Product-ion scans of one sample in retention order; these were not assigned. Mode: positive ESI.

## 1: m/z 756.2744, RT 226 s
149.0594 4
167.0699 24
181.0856 37
211.0964 100

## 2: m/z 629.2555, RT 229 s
146.0601 6
188.0706 100
205.0975 11

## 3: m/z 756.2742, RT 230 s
149.0596 5
167.0702 28
181.0858 41
211.0964 100

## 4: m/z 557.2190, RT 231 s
87.0549 13
131.0707 6
133.0604 100
173.5015 19
173.5201 8

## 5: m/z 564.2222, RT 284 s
126.1277 4
160.0061 10
198.0218 100
218.2336 5
252.0689 15
270.0795 56
402.1675 8
484.0805 5

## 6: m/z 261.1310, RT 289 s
81.0696 11
102.1711 6
173.5037 25
200.8086 6
261.1306 100

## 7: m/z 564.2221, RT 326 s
115.0865 4
133.0970 5
160.0063 6
198.0219 100
252.0688 10
270.0793 48
384.1580 6
402.1686 5

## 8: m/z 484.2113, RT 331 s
123.0800 6
146.0596 10
188.0704 100
205.0969 9
245.0845 6

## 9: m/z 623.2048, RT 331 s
146.0598 12
188.0704 100
205.0966 8
299.0915 58

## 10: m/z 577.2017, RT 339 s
146.0598 10
188.0706 100
205.0973 7

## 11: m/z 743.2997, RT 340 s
146.0598 9
188.0702 100
205.0968 11

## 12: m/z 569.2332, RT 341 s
146.0596 10
188.0705 100
205.0973 13

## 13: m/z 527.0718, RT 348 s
123.0436 10
169.9658 5
187.9766 5
188.0706 9
209.9615 4
215.9714 11
271.9976 6
275.9926 100
277.0000 12
289.0020 7
290.0090 9
302.0087 5
311.9925 9
349.0229 10
378.0247 24

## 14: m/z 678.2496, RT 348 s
146.0602 11
188.0704 100
193.0920 5
205.0972 8
234.9898 6
275.9934 8
276.9940 7
323.0857 5
339.0147 6
356.1511 5

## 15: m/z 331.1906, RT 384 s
86.0960 100
86.9167 5
173.4964 15
173.5137 46
226.3463 6

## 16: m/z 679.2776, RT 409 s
148.1373 4
161.9605 5
189.1740 5
269.0812 13
492.0401 4
503.5563 4
517.2258 100

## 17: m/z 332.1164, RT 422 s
120.0111 8
144.0442 13
153.0543 27
167.0163 7
173.1286 6
192.0781 18
193.0316 11
199.0420 100
210.0887 10
225.0582 19

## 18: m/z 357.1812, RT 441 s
148.1118 100
173.5011 20
173.5199 11

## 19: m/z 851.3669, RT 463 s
173.1323 6
191.1434 6
203.0525 100
393.1893 38
437.1797 49

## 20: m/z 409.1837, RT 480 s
85.2670 3
97.6897 3
97.9267 3
107.7251 3
173.4986 11
173.5173 18
409.1833 100

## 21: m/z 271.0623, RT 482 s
107.9812 4
167.0157 11
182.0392 34
271.0600 100

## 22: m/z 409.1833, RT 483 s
127.9234 7
153.0180 7
190.8136 6
409.1837 100

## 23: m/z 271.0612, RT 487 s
121.0276 9
145.0639 5
149.0601 6
181.0314 35
271.0600 100

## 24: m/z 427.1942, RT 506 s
85.9414 5
158.1988 6
179.0336 88
427.1939 100

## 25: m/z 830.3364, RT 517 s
215.9716 21
228.0442 21
247.9979 41
250.0649 43
267.0671 24
268.0757 100
280.0756 29
282.0914 20
286.0862 21
292.0761 20
298.0861 44
310.0862 34
322.0862 88
334.0865 18
340.0973 39
346.0866 71
353.1052 28
364.0963 21
376.0968 35
394.1072 30
412.1191 24
424.1187 17

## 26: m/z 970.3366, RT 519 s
180.0289 4
268.0638 4
316.0034 9
331.0267 100
333.0424 7
357.0426 19
374.0694 9
375.0530 20
403.0482 6
420.0744 87

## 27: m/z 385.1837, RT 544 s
89.9835 5
164.9666 6
201.0542 34
235.8625 6
288.2270 5
385.1837 100

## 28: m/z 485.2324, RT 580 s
90.8620 5
152.0984 6
167.0505 7
191.1060 21
201.1637 7
203.1440 8
205.1217 16
219.1372 11
231.1386 18
233.1190 8
249.1473 13
271.1691 100
323.1859 8

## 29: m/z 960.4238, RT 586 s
122.0263 12
127.0383 4
297.0962 6
307.2053 13
325.2159 24
443.2584 6
461.2679 6
479.2791 100

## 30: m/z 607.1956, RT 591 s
105.0697 5
122.0266 6
133.0646 13
161.0596 100
188.0384 4
193.0861 33
251.0684 6
283.0948 5

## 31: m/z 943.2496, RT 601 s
153.0181 100
177.0182 7
179.0340 10
191.0340 23
195.0290 10
219.0290 22
249.0401 6
261.0400 10
279.0509 6
297.0624 6
341.1035 24
367.0835 6
449.1256 4
493.1150 6
517.1157 9
601.1376 31

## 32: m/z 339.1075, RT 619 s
137.0593 100
147.0799 7
159.0803 10
161.0596 14
175.0750 47
187.0750 19
191.0859 13
199.0744 11
203.0857 8
219.0801 26
231.0804 16
247.0760 13
248.0833 11
251.1064 41
259.0746 10
263.1071 11
264.0786 7
277.0864 13
279.1019 10
291.1000 13
296.1032 7
311.1257 7

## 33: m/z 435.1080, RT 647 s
109.0635 2
127.0634 1
193.0489 3
241.0490 15
270.0520 12
282.0519 15
283.0594 2
335.0560 2
403.0817 8
419.0773 3
420.0851 2
435.1070 100

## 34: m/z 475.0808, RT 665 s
80.9419 6
153.0179 79
165.0902 10
220.0424 100
246.0215 39
323.0692 22
372.0539 88

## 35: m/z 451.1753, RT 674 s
118.0388 4
126.1575 4
127.0383 7
249.1479 10
335.0927 7
349.1079 6
378.9912 4
431.9729 5
436.1527 7
451.1758 100

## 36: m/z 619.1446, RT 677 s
122.0267 4
153.0182 100
179.0333 6
191.0340 9
307.2067 12
308.2099 15
341.1043 14
449.1283 6
517.1182 15
601.1384 20

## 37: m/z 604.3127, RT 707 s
206.0726 6
227.0518 7
244.1163 8
245.1199 6
271.0424 36
280.8574 6
289.0530 7
345.1413 7
346.1399 12
347.1446 10
357.1585 9
357.2040 100
458.2603 24
531.2556 7
561.2678 10
575.2489 9

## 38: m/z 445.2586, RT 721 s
133.1005 8
136.4686 5
173.4976 17
173.5166 34
283.0964 100
363.5674 5
373.8044 5

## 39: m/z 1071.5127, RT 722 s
299.1976 12
443.2388 4
461.2505 15
503.2607 100
547.2506 66

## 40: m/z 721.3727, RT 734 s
115.1439 5
159.1165 8
162.0218 31
173.1326 7
179.0482 37
187.1464 7
219.7872 6
302.8062 7
311.2371 100
339.3728 5
351.0638 6

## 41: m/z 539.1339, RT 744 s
255.0653 47
285.0757 100
306.2792 17
399.0868 100
400.0947 94
400.1533 4
438.6626 4
539.1338 43

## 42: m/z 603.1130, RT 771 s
153.0182 100
301.0358 10
302.0420 5

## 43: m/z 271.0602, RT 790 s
98.9638 2
271.0602 100

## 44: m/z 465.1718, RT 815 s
118.9618 5
178.8153 6
337.0240 89
393.0865 100

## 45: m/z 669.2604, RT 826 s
113.0593 100
178.9844 11
183.1174 5
205.0005 26
224.2033 5
231.0172 12
275.0422 17
405.9763 5

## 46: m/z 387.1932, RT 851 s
83.0487 8
175.0155 100
227.0473 8
231.0786 15
275.0685 25
331.1318 41

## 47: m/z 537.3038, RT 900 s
102.5313 6
105.1483 6
119.2203 6
173.5161 21
190.6858 6
203.3229 6
282.2770 10
504.2201 8
537.3042 100

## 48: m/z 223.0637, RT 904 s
81.5770 17
96.3715 14
101.8580 18
101.9070 15
115.5931 16
159.4700 15
162.2647 15
173.5048 100
173.5220 44
209.0113 33

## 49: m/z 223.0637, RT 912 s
84.9347 60
91.0571 90
206.0525 63
209.0109 100

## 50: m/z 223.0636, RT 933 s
84.3648 11
84.9002 9
92.1084 11
92.7008 9
97.4397 10
140.6761 9
173.5064 100
193.8771 10

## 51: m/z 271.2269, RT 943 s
95.0854 100
101.1183 70
128.0011 75

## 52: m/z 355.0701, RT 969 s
81.0700 4
91.0569 53
266.9991 8
268.9785 21
285.0098 100
285.0460 5
303.0204 11
308.8989 5

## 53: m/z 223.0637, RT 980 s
87.4214 10
98.6949 9
101.3873 10
140.1174 10
173.5061 100

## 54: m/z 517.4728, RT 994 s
123.1164 29
378.3375 23
444.3838 100
517.4736 29

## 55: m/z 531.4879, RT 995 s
123.1164 25
392.3532 28
458.3997 100
531.4905 26

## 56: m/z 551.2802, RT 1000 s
93.8828 5
160.9817 22
187.2108 4
202.9924 6
211.0571 5
221.0034 5
251.0522 7
301.2117 28
301.9578 5
352.9915 4
384.7040 5
491.2589 13
511.3887 4
533.2683 21
551.2808 100

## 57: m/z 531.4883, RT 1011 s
123.1164 29
392.3524 28
458.4000 100
531.4890 28

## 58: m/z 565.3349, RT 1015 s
282.2795 16
310.3092 16
335.6531 5
486.5880 6
565.3350 100

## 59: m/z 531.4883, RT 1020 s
123.1165 23
337.9911 5
357.1451 6
386.4364 4
392.3516 22
398.4529 4
458.3997 100
531.4885 24

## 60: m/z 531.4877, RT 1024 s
123.1162 29
233.2526 5
259.1663 6
370.3664 7
392.3522 20
458.3997 100
531.4888 28

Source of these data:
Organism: Sorghum bicolor
Mass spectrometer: Orbitrap Fusion
Run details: strain: accession PI29; method: HSS T3 reversed-phase LC, positive ESI, Orbitrap Fusion; material: root
Data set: Sorghum Root Metabolomics
Keywords: Sorghum, root, plant
